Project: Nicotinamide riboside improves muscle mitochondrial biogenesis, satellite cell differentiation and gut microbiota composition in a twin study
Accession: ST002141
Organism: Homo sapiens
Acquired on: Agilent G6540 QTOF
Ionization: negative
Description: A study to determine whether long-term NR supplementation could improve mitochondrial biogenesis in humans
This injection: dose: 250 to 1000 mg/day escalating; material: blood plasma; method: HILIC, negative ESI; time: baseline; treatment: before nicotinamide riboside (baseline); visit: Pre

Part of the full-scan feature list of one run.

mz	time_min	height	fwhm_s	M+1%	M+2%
506.994	9.76	9.0e2	11	-	-
504.999	9.76	8.4e2	8	-	-
244.987	9.78	1.0e3	28	-	-
350.991	9.79	1.0e3	25	-	-
441.002	9.79	1.0e3	6	-	-
416.996	9.81	8.2e2	27	-	-
538.994	9.82	9.7e2	13	-	-
500.995	9.84	9.0e2	33	-	-
376.993	9.84	9.0e2	11	-	-
488.996	9.85	8.8e2	63	-	-
564.997	9.85	8.5e2	28	-	-
384.993	9.87	9.4e2	46	-	-
448.992	9.88	8.7e2	8	-	-
466.993	9.88	8.2e2	21	-	-
698.992	9.88	8.2e2	5	-	-
354.987	9.90	9.2e2	8	-	-
715.006	9.90	8.5e2	22	-	-
458.993	9.90	8.5e2	24	-	-
845.008	9.90	8.2e2	13	-	-
324.992	9.91	1.1e3	38	-	-
276.993	9.91	1.1e3	24	-	-
428.996	9.91	9.3e2	18	-	-
386.991	9.91	8.8e2	13	-	-
322.993	9.91	8.3e2	11	-	-
338.998	9.93	9.3e2	7	-	-
450.994	9.94	8.6e2	33	-	-
262.994	9.96	8.5e2	5	-	-
400.991	9.98	9.8e2	7	-	-
566.991	9.98	9.2e2	7	-	-
418.994	9.98	9.0e2	19	-	-
102.976	9.99	1.3e3	6	-	-
434.990	9.99	9.8e2	12	-	-
226.993	10.01	1.2e3	9	-	-
370.992	10.01	8.6e2	30	-	-
682.994	10.01	8.2e2	20	-	-
562.996	10.02	8.6e2	17	-	-
438.993	10.02	8.5e2	45	-	-
376.989	10.03	1.0e3	16	-	-
536.995	10.03	8.8e2	7	-	-
416.996	10.05	9.6e2	35	-	-
